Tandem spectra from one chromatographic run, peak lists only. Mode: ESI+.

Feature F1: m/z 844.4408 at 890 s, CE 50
(855.153, 81),(1346.519, 92),(1644.818, 100),(5629.876, 100).

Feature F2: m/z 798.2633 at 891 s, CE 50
(695.378, 100).

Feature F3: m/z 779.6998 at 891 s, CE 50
(461.828, 83),(771.397, 100).

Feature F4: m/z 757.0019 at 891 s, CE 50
(412.774, 63),(496.895, 72),(654.362, 100),(655.364, 86).

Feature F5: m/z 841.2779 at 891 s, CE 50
(466.281, 20),(467.190, 35),(538.229, 30),(553.311, 57),(621.348, 21),(637.329, 34),(654.356, 94),(655.361, 36),(693.373, 23),(767.439, 100),(768.444, 51),(772.427, 44),(820.477, 22),(829.456, 22).

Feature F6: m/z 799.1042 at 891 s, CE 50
(654.349, 100).

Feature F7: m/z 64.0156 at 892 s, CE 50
(41.264, 85),(48.847, 96),(54.553, 98),(61.116, 100).

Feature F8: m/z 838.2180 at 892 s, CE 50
(89.191, 67),(110.071, 100),(185.322, 55),(510.296, 59).

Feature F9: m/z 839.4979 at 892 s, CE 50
(91.385, 17),(108.727, 18),(110.071, 100),(111.597, 20),(120.081, 31),(129.102, 34),(134.594, 20),(228.430, 23).

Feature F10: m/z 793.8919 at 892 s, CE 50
(107.617, 91),(110.072, 100),(168.854, 77),(602.905, 86).

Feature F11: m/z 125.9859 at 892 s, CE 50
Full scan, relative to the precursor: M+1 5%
(51.617, 38),(84.960, 53),(108.045, 100).

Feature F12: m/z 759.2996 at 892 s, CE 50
(423.119, 100).

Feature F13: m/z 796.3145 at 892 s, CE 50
(1489.395, 91),(2405.240, 100).

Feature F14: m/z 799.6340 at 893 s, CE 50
(448.265, 68),(553.324, 100),(767.435, 78),(775.444, 77).

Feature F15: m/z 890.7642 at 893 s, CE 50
(467.187, 28),(553.310, 47),(637.341, 34),(654.358, 95),(656.368, 33),(726.382, 26),(749.439, 37),(767.440, 100),(768.443, 50),(772.429, 41),(772.927, 26),(813.417, 26),(820.475, 26),(866.509, 47).

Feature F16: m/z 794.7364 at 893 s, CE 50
(84.081, 97),(110.071, 100),(178.839, 70),(325.176, 85),(405.071, 86),(474.157, 83).

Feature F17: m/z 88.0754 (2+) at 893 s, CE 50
(43.018, 21),(43.054, 10),(58.471, 9),(59.402, 9),(70.065, 47),(71.049, 15),(82.184, 9),(86.301, 10),(88.076, 100),(91.586, 9),(97.749, 9),(103.743, 9),(107.128, 8),(111.502, 9).

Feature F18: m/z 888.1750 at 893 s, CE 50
(889.948, 80),(4862.878, 100).

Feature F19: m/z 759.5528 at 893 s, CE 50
(467.270, 100).

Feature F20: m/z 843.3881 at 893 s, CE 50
(613.955, 62),(654.360, 67),(767.441, 100).

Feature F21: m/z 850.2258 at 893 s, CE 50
(544.405, 100),(808.766, 93).

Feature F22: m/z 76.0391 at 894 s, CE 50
(40.634, 76),(44.555, 93),(46.951, 93),(71.788, 100).

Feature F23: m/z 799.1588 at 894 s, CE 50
(416.961, 50),(418.458, 54),(654.356, 100),(767.445, 67),(770.469, 58).

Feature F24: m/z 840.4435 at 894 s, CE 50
(467.191, 100),(767.443, 97).

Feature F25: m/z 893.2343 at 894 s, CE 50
(468.783, 62),(654.358, 67),(767.442, 76),(893.232, 100).

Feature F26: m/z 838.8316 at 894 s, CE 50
(110.071, 100),(120.081, 54),(129.102, 37),(136.075, 27).

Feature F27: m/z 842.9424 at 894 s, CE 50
(811.797, 100).

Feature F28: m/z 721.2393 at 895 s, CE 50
(690.366, 100).

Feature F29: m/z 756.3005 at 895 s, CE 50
(81.048, 34),(84.081, 66),(86.097, 53),(110.072, 100),(129.102, 48),(142.941, 33).

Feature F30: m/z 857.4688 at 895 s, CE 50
(519.384, 100).

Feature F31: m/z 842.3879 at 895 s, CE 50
(404.731, 100),(571.314, 83),(580.951, 89).

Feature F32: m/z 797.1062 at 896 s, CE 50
(400.164, 23),(441.190, 26),(467.190, 39),(524.246, 27),(553.309, 59),(654.355, 100),(656.367, 23),(688.382, 29),(724.386, 22),(749.439, 23),(767.442, 83),(768.451, 39),(772.423, 41),(772.918, 29).

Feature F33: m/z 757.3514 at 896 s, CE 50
(466.277, 42),(597.254, 54),(654.356, 100).

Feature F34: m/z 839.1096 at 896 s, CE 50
(110.071, 100),(120.081, 67),(129.102, 41),(748.615, 25).

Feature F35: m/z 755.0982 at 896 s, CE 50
(197.438, 68),(228.416, 100),(506.550, 76),(618.289, 75).

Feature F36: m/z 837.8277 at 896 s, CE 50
(110.072, 100),(129.103, 60),(130.871, 44),(299.191, 56),(539.420, 51).

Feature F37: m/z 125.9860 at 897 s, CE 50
(84.960, 100),(108.045, 92).

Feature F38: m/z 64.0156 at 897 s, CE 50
(40.510, 100),(48.229, 99).

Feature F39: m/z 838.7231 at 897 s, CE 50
(110.071, 100),(120.081, 34),(129.102, 40),(811.769, 22).

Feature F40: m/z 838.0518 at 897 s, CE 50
(110.071, 100),(115.883, 53),(116.843, 48),(165.345, 42),(228.420, 76).

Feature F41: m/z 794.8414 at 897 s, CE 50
(432.800, 93),(652.996, 100),(694.146, 89).

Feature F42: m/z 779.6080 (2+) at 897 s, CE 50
(283.881, 81),(675.684, 90),(1161.973, 82),(1180.083, 100),(1472.619, 100).

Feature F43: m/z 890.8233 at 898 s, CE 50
(497.216, 28),(527.799, 28),(553.311, 38),(554.305, 29),(654.356, 100),(655.358, 32),(656.367, 34),(749.448, 43),(767.445, 90),(768.444, 53),(772.925, 27),(820.485, 45),(866.510, 45),(867.505, 30).

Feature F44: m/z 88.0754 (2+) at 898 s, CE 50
(43.018, 10),(46.916, 9),(54.784, 10),(70.065, 45),(88.076, 100),(100.573, 10).

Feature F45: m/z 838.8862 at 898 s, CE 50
(94.555, 27),(110.071, 100),(120.081, 52),(188.245, 22).

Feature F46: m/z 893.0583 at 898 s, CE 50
(405.314, 38),(654.366, 89),(693.377, 45),(767.441, 100).

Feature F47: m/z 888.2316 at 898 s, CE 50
(110.072, 100),(140.969, 23),(189.782, 19),(211.124, 21),(719.394, 22).

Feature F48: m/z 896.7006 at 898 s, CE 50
(787.291, 100).

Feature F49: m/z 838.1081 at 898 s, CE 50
(106.077, 65),(110.071, 100),(152.855, 57),(285.878, 54).

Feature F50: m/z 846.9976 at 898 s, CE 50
(476.276, 96),(654.348, 100).

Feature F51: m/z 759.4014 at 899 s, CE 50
(431.839, 99),(504.399, 100).

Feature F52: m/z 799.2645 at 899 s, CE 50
(620.849, 31),(652.358, 32),(654.357, 44),(791.845, 40),(799.269, 100).

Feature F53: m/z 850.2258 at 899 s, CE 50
(796.296, 100).

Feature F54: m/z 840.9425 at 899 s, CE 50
(400.164, 35),(441.190, 28),(538.228, 26),(553.314, 45),(637.331, 36),(654.359, 100),(655.360, 28),(749.446, 32),(767.439, 90),(768.444, 28),(772.420, 36),(798.443, 27),(813.413, 29),(820.480, 37).

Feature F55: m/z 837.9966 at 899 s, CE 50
(110.071, 100),(111.075, 36),(129.103, 41),(136.907, 33),(172.015, 31),(227.891, 33),(392.886, 38),(405.468, 37).

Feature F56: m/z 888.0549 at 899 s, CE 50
(110.071, 100),(120.081, 46),(129.102, 53),(225.047, 30),(334.939, 34),(423.664, 29),(719.904, 31).

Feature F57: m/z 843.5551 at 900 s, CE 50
(553.305, 61),(654.361, 79),(689.315, 63),(767.447, 100).

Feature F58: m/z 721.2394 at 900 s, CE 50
(407.875, 87),(610.400, 83),(703.325, 100).

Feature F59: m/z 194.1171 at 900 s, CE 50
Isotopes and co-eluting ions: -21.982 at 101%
(45.033, 100),(89.060, 39),(100.076, 16),(124.114, 15).

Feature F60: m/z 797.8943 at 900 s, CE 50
(469.582, 69),(594.318, 85),(654.359, 87),(693.374, 88),(794.218, 96),(794.630, 100).

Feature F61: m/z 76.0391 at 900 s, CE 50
(73.148, 92),(76.039, 100).

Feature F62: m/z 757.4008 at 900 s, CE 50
(400.165, 69),(524.002, 61),(535.821, 72),(553.309, 71),(638.341, 68),(654.359, 96),(655.360, 100).

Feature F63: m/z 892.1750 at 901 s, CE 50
(767.440, 100).

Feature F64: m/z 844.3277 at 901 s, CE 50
(766.405, 81),(797.809, 100),(831.438, 89).

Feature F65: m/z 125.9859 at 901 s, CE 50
(71.761, 64),(89.382, 76),(94.165, 77),(108.045, 100).

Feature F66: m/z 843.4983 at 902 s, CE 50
(654.367, 57),(737.405, 54),(767.439, 100).

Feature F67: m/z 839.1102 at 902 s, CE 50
(110.071, 100),(120.081, 70),(129.103, 29),(377.419, 21).

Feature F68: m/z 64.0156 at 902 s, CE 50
(41.223, 100),(44.279, 95),(48.867, 90).

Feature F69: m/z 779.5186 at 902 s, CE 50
(423.307, 92),(495.544, 100).

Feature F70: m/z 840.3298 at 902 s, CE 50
(535.009, 91),(654.363, 100).

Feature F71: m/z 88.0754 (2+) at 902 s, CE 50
(43.018, 16),(49.380, 9),(55.901, 8),(55.954, 8),(70.065, 41),(71.049, 11),(88.076, 100),(92.003, 8),(105.325, 9),(133.326, 9),(175.418, 9).

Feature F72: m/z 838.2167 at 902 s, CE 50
(110.071, 100),(113.006, 48),(120.081, 58),(520.389, 55),(591.053, 52).

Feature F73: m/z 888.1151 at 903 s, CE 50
(94.632, 30),(110.071, 100),(120.081, 41),(228.429, 36),(275.023, 30).

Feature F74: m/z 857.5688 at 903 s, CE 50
(438.471, 67),(682.673, 70),(852.079, 100).

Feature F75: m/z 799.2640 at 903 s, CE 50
(585.365, 62),(606.323, 77),(654.356, 100).

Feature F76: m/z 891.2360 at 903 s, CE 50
(445.209, 30),(538.231, 28),(553.310, 57),(554.285, 32),(654.356, 98),(655.366, 53),(708.378, 30),(749.450, 30),(767.443, 100),(768.442, 58),(772.426, 33),(773.414, 29),(813.410, 29),(866.507, 39).

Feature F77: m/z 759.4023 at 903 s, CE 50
(419.779, 61),(742.384, 62),(759.405, 100).

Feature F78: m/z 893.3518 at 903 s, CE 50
(446.667, 55),(497.216, 64),(654.358, 100),(784.806, 61),(844.430, 60),(887.716, 94).

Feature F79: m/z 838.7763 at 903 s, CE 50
(411.647, 68),(416.715, 72),(456.922, 79),(486.089, 100),(497.311, 98),(508.212, 67),(568.599, 65),(598.815, 98),(610.020, 76),(698.364, 97),(740.999, 74),(777.775, 80).

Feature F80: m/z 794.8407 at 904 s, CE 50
(84.055, 100),(110.072, 96),(120.082, 91),(198.757, 93),(229.335, 99).

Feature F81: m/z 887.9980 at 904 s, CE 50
(110.071, 100),(120.082, 31),(129.102, 44),(209.135, 34),(571.830, 34).

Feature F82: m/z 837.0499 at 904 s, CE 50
(110.071, 100),(115.850, 21),(352.434, 23),(505.994, 24),(787.067, 27),(798.732, 27).

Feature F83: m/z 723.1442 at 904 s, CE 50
(84.081, 78),(86.096, 51),(110.071, 100),(120.081, 35),(129.102, 43).

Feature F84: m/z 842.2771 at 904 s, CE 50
(518.967, 83),(767.432, 100),(816.281, 85).

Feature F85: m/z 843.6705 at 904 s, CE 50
(654.356, 95),(655.358, 75),(767.437, 100),(820.480, 78).

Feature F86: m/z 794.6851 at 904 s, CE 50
(84.080, 68),(86.096, 100),(110.071, 83),(175.792, 62).

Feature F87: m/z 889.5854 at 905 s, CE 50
(527.266, 95),(534.948, 100).

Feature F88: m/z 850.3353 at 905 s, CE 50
(455.544, 100),(654.362, 95).

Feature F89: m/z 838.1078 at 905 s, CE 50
(110.071, 100),(129.103, 45),(204.258, 43),(207.002, 48),(482.290, 46).

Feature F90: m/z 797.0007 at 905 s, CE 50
(467.188, 36),(476.263, 32),(553.313, 58),(600.285, 37),(636.852, 38),(637.324, 31),(654.355, 99),(737.395, 39),(749.437, 38),(767.443, 100),(768.449, 33),(772.422, 38),(772.916, 30),(773.431, 31).

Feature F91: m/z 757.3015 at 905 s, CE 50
(654.359, 100).

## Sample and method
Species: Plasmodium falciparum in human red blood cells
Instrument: Thermo Orbitrap Exploris 240
This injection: time: 12 h; health: infected; material: red blood cells; strain: PfD7-GFP; dose: 41 µM; chromatography: HILIC; Atlantis Premier BEH Z-HILIC (100 x 2.1mm, 1.7um)
Study: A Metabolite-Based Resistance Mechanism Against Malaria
